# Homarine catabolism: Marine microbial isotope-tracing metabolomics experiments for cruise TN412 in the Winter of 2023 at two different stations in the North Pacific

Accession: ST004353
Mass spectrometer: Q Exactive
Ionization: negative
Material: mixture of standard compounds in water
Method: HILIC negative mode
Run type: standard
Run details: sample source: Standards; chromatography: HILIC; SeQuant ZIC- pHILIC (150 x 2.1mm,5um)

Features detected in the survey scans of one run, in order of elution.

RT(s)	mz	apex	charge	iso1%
1462	146.054	5.2e4	-	-
1462	100.998	5.1e4	-	-
1462	236.079	5.1e4	-	-
1462	248.079	4.4e4	-	-
1462	155.057	4.0e4	-	-
1463	71.013	1.5e5	-	-
1463	144.019	6.5e4	-	-
1463	93.019	6.1e4	-	-
1463	174.078	5.3e4	-	-
1463	95.032	5.0e4	-	-
1463	89.980	4.9e4	-	-
1463	115.003	4.2e4	-	-
1463	136.039	4.0e4	-	-
1463	151.033	4.0e4	-	-
1463	124.039	1.3e5	-	-
1463	61.036	8.1e4	-	-
1463	163.025	6.5e4	-	-
1463	126.066	6.3e4	-	-
1463	235.084	6.0e4	-	-
1463	175.025	5.0e4	-	-
1463	186.051	4.8e4	-	-
1464	214.082	1.4e5	-	-
1464	179.046	6.0e4	-	-
1464	63.961	5.5e4	-	-
1464	246.100	4.8e4	-	-
1465	78.918	6.7e4	-	-
1465	111.038	4.5e4	-	-
1465	237.063	4.1e4	-	-
1466	63.999	6.5e4	-	-
1467	61.988	9.8e4	-	-
1467	129.055	5.7e4	-	-
1467	212.019	4.0e4	-	-
1468	101.023	3.5e5	-	-
1468	121.029	1.6e5	-	-
1468	101.060	1.5e5	-	-
1468	226.054	1.4e5	-	-
1468	161.035	5.4e4	-	-
1469	115.039	1.4e5	-	-
1469	181.061	4.2e4	-	-
1470	169.025	6.4e4	-	-
1471	100.998	5.4e4	-	-
1471	256.947	4.4e4	-	-
1472	156.056	4.9e4	-	-
1473	80.012	6.9e4	-	-
1473	183.052	4.4e4	-	-
1473	118.013	4.0e4	-	-
1474	61.988	8.3e4	-	-
1474	68.024	5.8e4	-	-
1474	215.057	4.6e4	-	-
1475	61.998	8.0e4	-	-
1475	82.048	5.2e4	-	-
1475	123.030	1.3e5	-	-
1475	184.007	9.7e4	-	-
1475	112.022	7.0e4	-	-
1475	64.005	6.4e4	-	-
1475	151.025	6.4e4	-	-
1475	205.159	5.1e4	-	-
1475	124.059	4.1e4	-	-
1475	76.969	4.0e4	-	-
1476	157.025	6.7e4	-	-
1476	128.009	5.2e4	-	-
1476	100.022	4.6e4	-	-
1477	140.965	3.6e5	-	-
1477	122.071	4.9e4	-	-
1477	178.073	4.7e4	-	-
1477	163.070	4.1e4	-	-
1477	173.977	3.9e4	-	-
1478	265.910	7.2e4	-	-
1479	236.079	6.3e4	-	-
1480	112.003	2.0e5	-	-
1480	136.039	6.7e4	-	-
1480	82.016	5.2e4	-	-
1480	151.070	4.8e4	-	-
1480	146.054	4.3e4	-	-
1480	152.034	4.2e4	-	-
1480	226.073	4.0e4	-	-
1481	147.019	4.8e4	-	-
1482	124.014	1.7e5	-	-
1482	221.068	9.2e4	-	-
1482	247.912	7.4e4	-	-
1482	176.065	5.6e4	-	-
1482	152.082	4.6e4	-	-
1482	304.921	4.6e4	-	-
1482	67.001	4.3e4	-	-
1483	214.080	1.3e5	-	-
1483	106.016	7.0e4	-	-
1483	237.063	5.9e4	-	-
1483	204.089	5.6e4	-	-
1483	137.071	5.4e4	-	-
1483	289.897	4.7e4	-	-
1483	169.025	4.7e4	-	-
1484	157.061	6.0e4	-	-
1484	346.877	5.8e4	-	-
1484	226.907	4.3e4	-	-
1485	184.967	5.4e4	-	-
1485	174.974	5.0e4	-	-
1486	80.916	7.8e4	-	-
1486	112.984	6.3e4	-	-
1486	182.955	4.5e4	-	-
1487	88.039	8.1e4	-	-
1487	106.016	6.6e4	-	-
1487	61.988	5.7e4	-	-
1487	148.112	5.3e4	-	-
1487	89.980	4.9e4	-	-
1487	294.905	4.1e4	-	-
1488	188.939	6.0e4	-	-
1488	246.100	4.4e4	-	-
1488	215.009	4.3e4	-	-
1488	61.001	3.2e5	-	-
1488	76.969	3.9e4	-	-
1489	61.017	2.5e5	-	-
1489	143.107	1.6e5	-	-
1489	156.056	4.7e4	-	-
1489	114.985	4.6e4	-	-
1489	216.052	4.1e4	-	-
1490	236.915	6.3e4	-	-
1490	112.027	5.9e4	-	-
1491	205.159	6.3e4	-	-
1492	100.039	2.8e5	-	-
1492	101.035	2.5e5	-	-
1492	92.049	1.3e5	-	-
1492	61.998	9.4e4	-	-
1492	106.016	8.3e4	-	-
1492	312.902	7.0e4	-	-
1492	228.089	5.9e4	-	-
1492	103.039	5.5e4	-	-
1492	226.074	4.0e4	-	-
1493	87.019	2.2e5	-	-
1493	128.034	1.5e5	-	-
1493	145.040	5.6e4	-	-
1493	103.029	5.4e4	-	-
1493	141.049	5.4e4	-	-
1493	124.059	5.1e4	-	-
1493	204.052	5.0e4	-	-
1493	195.088	4.6e4	-	-
1493	125.054	4.4e4	-	-
1494	71.024	4.4e4	-	-
1495	93.033	2.5e5	-	-
1495	98.043	5.7e4	-	-
1495	179.046	5.4e4	-	-
1496	157.123	1.0e5	-	-
1496	114.055	4.7e4	-	-
